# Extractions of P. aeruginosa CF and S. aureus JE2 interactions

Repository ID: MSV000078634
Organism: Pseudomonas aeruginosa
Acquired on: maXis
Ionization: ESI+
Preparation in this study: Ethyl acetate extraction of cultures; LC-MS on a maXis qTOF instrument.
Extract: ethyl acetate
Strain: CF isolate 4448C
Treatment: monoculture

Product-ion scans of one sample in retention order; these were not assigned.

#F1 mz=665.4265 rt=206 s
194.112 8; 210.106 7; 221.798 7; 256.158 9; 295.179 6; 362.714 6;
388.386 6; 437.178 100; 438.178 39; 440.180 6; 492.097 7; 534.644 8;
639.883 6; 665.429 17

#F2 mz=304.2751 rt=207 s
104.141 4; 118.083 8; 122.076 4; 134.942 5; 171.023 4; 182.872 4;
205.060 4; 221.795 4; 231.806 4; 249.745 4; 256.254 16; 274.888 4;
282.068 4; 304.276 100

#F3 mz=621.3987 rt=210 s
146.094 7; 432.249 6; 437.175 15; 438.177 7; 459.009 5; 489.958 6;
490.280 7; 504.765 6; 526.082 7; 563.929 6; 576.987 5; 591.573 6;
605.749 5; 621.400 100

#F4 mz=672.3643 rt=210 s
102.055 3; 129.092 3; 132.026 3; 155.006 3; 256.162 19; 257.161 5;
258.125 3; 258.177 100; 259.181 31; 437.184 50; 438.183 10; 496.221 3;
601.353 3; 632.038 3

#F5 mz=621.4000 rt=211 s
104.043 4; 119.080 4; 302.871 4; 303.949 4; 319.035 5; 358.281 4;
390.011 4; 437.184 12; 437.233 4; 520.287 4; 520.782 5; 524.554 4;
562.730 4; 621.401 100

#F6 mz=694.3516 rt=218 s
201.996 5; 277.182 6; 303.110 7; 317.345 5; 387.194 5; 400.138 6;
434.180 5; 437.181 100; 438.184 37; 439.188 12; 440.184 8; 453.130 5;
503.773 5; 586.603 5

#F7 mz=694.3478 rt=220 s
147.950 5; 198.024 5; 207.071 5; 238.265 5; 242.183 4; 300.103 5;
359.865 7; 437.180 100; 438.185 65; 439.188 13; 439.537 5; 440.185 9;
454.118 5; 496.935 6

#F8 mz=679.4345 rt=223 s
171.101 9; 239.003 8; 268.152 25; 269.156 12; 270.177 73; 297.959 9;
319.071 7; 437.181 100; 437.403 8; 438.187 28; 438.753 8; 439.187 11;
538.461 8; 679.443 53

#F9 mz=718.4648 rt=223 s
67.017 4; 119.073 4; 192.985 4; 195.006 3; 210.026 4; 256.256 5;
257.262 4; 274.996 3; 304.275 100; 305.279 21; 392.890 4; 437.185 12;
438.182 6; 456.488 4

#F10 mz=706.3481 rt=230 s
298.915 5; 384.403 5; 407.413 5; 437.112 4; 437.181 100; 438.185 30;
439.181 13; 439.716 5; 477.109 5; 559.067 4; 582.056 5; 617.127 4;
654.052 5; 660.711 4

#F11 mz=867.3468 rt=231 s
319.078 3; 411.250 3; 434.167 4; 437.178 8; 438.173 4; 439.185 4;
453.154 100; 454.157 19; 455.152 21; 456.148 10; 456.199 3; 456.798 3;
457.155 5; 733.863 5

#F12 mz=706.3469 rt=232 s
249.082 3; 270.176 5; 287.173 4; 288.174 5; 289.195 3; 291.116 4;
319.071 6; 399.036 3; 415.195 4; 418.677 3; 437.182 100; 438.182 26;
439.191 14; 534.977 3

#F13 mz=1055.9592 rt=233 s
233.068 15; 300.106 22; 367.136 58; 434.170 45; 434.672 43; 435.172 37;
435.213 20; 436.187 17; 436.671 22; 641.269 100; 641.775 91; 642.272 51;
643.272 16; 848.866 16

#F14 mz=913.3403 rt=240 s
185.005 6; 233.041 5; 259.062 4; 365.076 6; 437.180 6; 438.176 5;
453.143 13; 454.151 6; 471.159 14; 489.153 5; 499.150 100; 500.152 28;
501.156 12; 505.165 9

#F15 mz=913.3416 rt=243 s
185.007 9; 260.055 5; 365.079 6; 437.174 13; 453.144 19; 454.152 8;
471.151 10; 472.162 7; 489.165 6; 499.150 100; 500.146 36; 501.147 4;
505.166 7; 867.341 11

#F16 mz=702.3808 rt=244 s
104.051 7; 255.051 6; 284.192 34; 285.197 15; 288.185 40; 289.184 16;
426.249 6; 434.212 7; 437.180 100; 437.770 6; 438.188 20; 503.438 7;
520.400 8; 687.080 7

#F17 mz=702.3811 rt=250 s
213.001 5; 230.762 6; 240.939 7; 283.735 6; 284.192 8; 288.188 100;
289.193 23; 292.209 5; 393.722 6; 431.045 5; 437.174 16; 438.184 6;
569.245 5; 610.027 6

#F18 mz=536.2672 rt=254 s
51.937 9; 122.079 32; 148.105 9; 272.918 8; 349.171 9; 350.869 8;
357.073 9; 432.766 8; 437.177 100; 438.187 73; 439.191 15; 440.213 8;
448.701 10; 468.506 11

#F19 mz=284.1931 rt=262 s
103.921 12; 119.078 12; 134.914 12; 136.107 11; 149.034 11; 158.052 11;
159.062 25; 160.065 17; 161.099 12; 172.069 18; 172.092 27; 186.096 18;
252.929 13; 284.194 100

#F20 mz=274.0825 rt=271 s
96.078 9; 134.937 7; 139.126 14; 159.062 34; 160.063 12; 162.928 7;
172.070 11; 177.037 7; 216.933 11; 234.937 15; 239.921 8; 272.192 100;
272.287 24; 274.078 11

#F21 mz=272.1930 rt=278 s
138.957 5; 163.001 7; 172.069 5; 178.059 6; 202.976 6; 206.207 6;
226.156 7; 248.931 8; 252.929 5; 256.796 7; 256.837 7; 263.912 6;
270.179 12; 272.192 100

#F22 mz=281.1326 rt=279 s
67.975 35; 138.940 41; 153.124 34; 159.067 46; 161.046 34; 168.079 46;
178.043 37; 184.070 100; 185.078 65; 199.099 50; 203.024 36; 222.169 34;
263.233 35; 279.134 35

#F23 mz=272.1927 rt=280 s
108.071 6; 108.093 7; 137.124 7; 173.076 6; 202.041 7; 204.923 6;
210.920 6; 211.068 8; 226.126 8; 234.947 7; 238.068 6; 262.904 9;
270.175 28; 272.192 100

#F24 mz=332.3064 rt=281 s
118.079 7; 120.955 6; 122.073 11; 201.888 7; 233.074 7; 236.009 8;
251.898 6; 284.288 15; 289.142 27; 294.907 6; 307.159 11; 314.314 7;
320.391 6; 332.307 100

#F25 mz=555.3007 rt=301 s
143.937 6; 233.083 13; 286.212 6; 289.144 100; 290.147 26; 307.158 9;
426.837 6; 437.181 10; 464.667 6; 489.795 5; 495.808 6; 511.269 7;
517.100 5; 518.794 6

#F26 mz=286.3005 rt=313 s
157.080 22; 159.059 16; 159.094 16; 160.072 23; 177.025 56; 233.086 100;
234.947 17; 242.908 19; 244.166 22; 262.056 22; 268.321 18; 280.079 18;
284.188 17; 286.296 46

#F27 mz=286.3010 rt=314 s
123.074 21; 146.089 18; 147.125 18; 176.906 24; 177.025 72; 197.023 20;
198.939 25; 218.938 18; 233.084 100; 244.919 18; 251.098 26; 260.903 30;
268.256 18; 282.228 25

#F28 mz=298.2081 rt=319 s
66.004 5; 159.063 26; 160.064 5; 168.073 6; 172.069 12; 173.079 6;
184.071 32; 185.078 30; 186.080 10; 198.081 6; 210.082 4; 278.895 4;
296.244 14; 298.206 100

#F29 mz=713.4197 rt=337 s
209.858 5; 327.094 7; 351.133 6; 419.182 5; 478.275 6; 498.791 6;
509.269 5; 523.788 6; 569.420 5; 587.249 5; 620.706 7; 655.366 8;
709.303 6; 713.426 100

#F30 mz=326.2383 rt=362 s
76.926 9; 131.044 14; 137.990 10; 159.059 14; 160.070 9; 172.069 41;
173.075 16; 184.069 18; 209.090 34; 215.036 9; 242.080 10; 244.212 10;
324.221 25; 326.237 100
